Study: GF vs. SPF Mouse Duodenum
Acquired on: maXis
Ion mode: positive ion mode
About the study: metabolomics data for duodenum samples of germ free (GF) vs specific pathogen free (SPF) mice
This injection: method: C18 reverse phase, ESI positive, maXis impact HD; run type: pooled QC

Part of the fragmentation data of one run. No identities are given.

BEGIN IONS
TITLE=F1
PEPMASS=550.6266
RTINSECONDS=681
95.080 12
107.075 13
107.970 16
187.089 13
191.099 15
212.843 13
213.075 13
219.103 14
254.154 17
254.282 32
263.195 16
268.295 15
277.079 14
282.318 17
315.194 20
376.193 15
380.888 13
421.319 13
431.341 14
506.542 16
547.334 16
550.631 100
END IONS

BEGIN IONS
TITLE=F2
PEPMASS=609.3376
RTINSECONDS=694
97.104 10
135.009 11
141.092 8
165.058 8
184.998 10
208.104 9
221.144 9
221.832 9
282.315 20
283.321 8
296.324 8
335.228 9
352.401 9
359.136 12
373.183 8
395.194 8
520.051 9
521.580 11
567.401 9
606.589 8
607.456 8
609.339 100
END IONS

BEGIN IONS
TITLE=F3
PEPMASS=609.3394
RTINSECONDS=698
52.019 22
97.105 18
120.993 15
123.121 16
125.020 19
130.162 16
167.109 21
195.921 18
197.105 21
220.146 18
247.158 17
282.313 29
283.204 18
300.321 15
335.189 19
335.287 16
352.385 16
404.016 16
456.191 17
545.520 17
607.538 24
609.337 100
END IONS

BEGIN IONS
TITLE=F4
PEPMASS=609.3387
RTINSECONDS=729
57.015 17
141.152 16
166.098 15
189.117 14
193.083 12
203.126 12
242.849 13
270.978 12
282.315 39
292.968 15
301.287 12
341.166 14
347.203 13
352.426 16
357.245 14
358.155 16
365.046 13
370.206 13
481.297 13
607.328 17
607.519 14
609.338 100
END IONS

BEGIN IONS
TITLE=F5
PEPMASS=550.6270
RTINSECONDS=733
152.123 13
173.131 15
175.096 15
221.005 14
221.161 14
226.253 23
243.121 14
254.280 35
265.026 14
273.145 14
282.319 27
355.177 14
358.290 13
380.240 14
385.159 17
386.178 13
465.507 15
466.531 13
492.542 13
511.371 13
548.807 13
550.625 100
END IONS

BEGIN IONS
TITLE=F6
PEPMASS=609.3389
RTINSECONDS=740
142.162 10
148.982 9
153.052 10
177.112 9
182.133 11
193.008 9
217.157 11
219.218 11
260.202 13
268.074 10
268.301 20
282.317 42
296.332 12
347.996 10
411.983 10
425.061 10
538.131 14
606.332 10
606.471 10
607.312 17
607.504 10
609.342 100
END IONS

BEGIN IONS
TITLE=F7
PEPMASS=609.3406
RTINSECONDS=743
163.001 10
179.109 12
193.998 11
195.102 10
219.150 13
227.195 24
235.021 12
282.316 90
283.271 10
284.313 12
315.197 11
334.935 10
345.184 14
473.424 10
477.194 10
485.257 11
520.586 18
529.493 12
539.031 14
592.675 10
606.503 10
609.340 100
END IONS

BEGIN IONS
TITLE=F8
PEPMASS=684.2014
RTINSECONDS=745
147.068 15
149.048 21
166.104 14
167.086 14
221.082 24
225.044 24
227.044 20
239.095 28
266.998 19
285.011 21
299.059 30
341.024 17
355.071 64
356.070 39
357.068 23
359.033 100
360.034 22
429.089 56
430.086 26
431.089 24
475.001 14
489.066 15
END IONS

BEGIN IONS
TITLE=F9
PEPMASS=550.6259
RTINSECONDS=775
177.164 12
191.184 15
226.260 17
233.107 12
255.293 11
257.160 10
269.080 10
282.314 23
325.040 14
355.196 16
380.976 12
413.302 11
419.292 10
425.215 11
476.307 16
483.339 10
501.498 11
505.423 11
547.424 11
548.262 18
548.606 12
550.626 100
END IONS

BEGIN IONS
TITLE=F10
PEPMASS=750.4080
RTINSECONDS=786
83.064 10
87.049 8
155.095 9
163.102 10
209.231 8
216.922 8
226.959 9
270.975 11
277.135 9
291.245 12
373.238 9
423.288 9
430.875 9
439.059 9
443.832 9
503.152 8
600.852 9
617.459 10
709.380 100
710.386 48
711.380 57
712.398 9
END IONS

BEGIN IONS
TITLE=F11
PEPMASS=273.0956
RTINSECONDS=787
91.052 9
120.978 8
121.081 10
121.107 9
123.912 10
124.093 18
125.081 11
148.089 36
149.072 13
149.088 10
153.108 10
155.063 9
162.073 8
172.091 9
174.088 9
188.120 15
189.115 10
213.114 17
214.094 9
215.101 14
215.149 9
230.140 100
END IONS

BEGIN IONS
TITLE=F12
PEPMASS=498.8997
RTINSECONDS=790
46.959 9
53.013 9
87.101 9
90.983 17
132.920 9
133.088 9
158.966 26
163.001 9
172.113 11
226.952 100
227.083 9
227.957 9
249.238 11
283.185 9
290.214 11
337.036 9
359.793 9
362.927 9
429.189 17
431.213 10
441.206 10
497.373 12
END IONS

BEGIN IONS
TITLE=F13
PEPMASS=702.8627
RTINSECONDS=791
74.057 14
89.062 17
117.094 13
119.061 20
144.081 14
155.087 14
158.963 25
184.086 15
202.002 17
226.952 100
246.005 15
266.994 16
283.184 15
294.937 40
331.064 15
333.953 14
355.035 15
362.921 40
430.907 14
433.039 17
477.067 15
633.335 16
END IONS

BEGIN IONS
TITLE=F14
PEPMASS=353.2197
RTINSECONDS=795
83.061 8
84.084 8
86.066 11
99.061 8
119.048 7
124.088 18
148.091 77
149.076 10
149.093 23
150.061 8
160.088 8
172.090 8
190.104 7
210.112 11
213.120 8
229.790 7
230.142 100
231.140 16
254.132 16
254.154 8
282.285 8
312.088 9
END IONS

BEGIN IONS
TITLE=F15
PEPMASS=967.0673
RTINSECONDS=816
82.952 6
131.909 6
214.924 6
248.914 6
296.876 5
744.593 9
770.630 6
772.800 6
802.095 5
842.622 7
851.119 8
855.620 6
876.080 6
901.580 6
904.041 5
911.833 8
922.010 100
922.160 6
922.845 5
923.008 30
924.008 9
940.592 6
END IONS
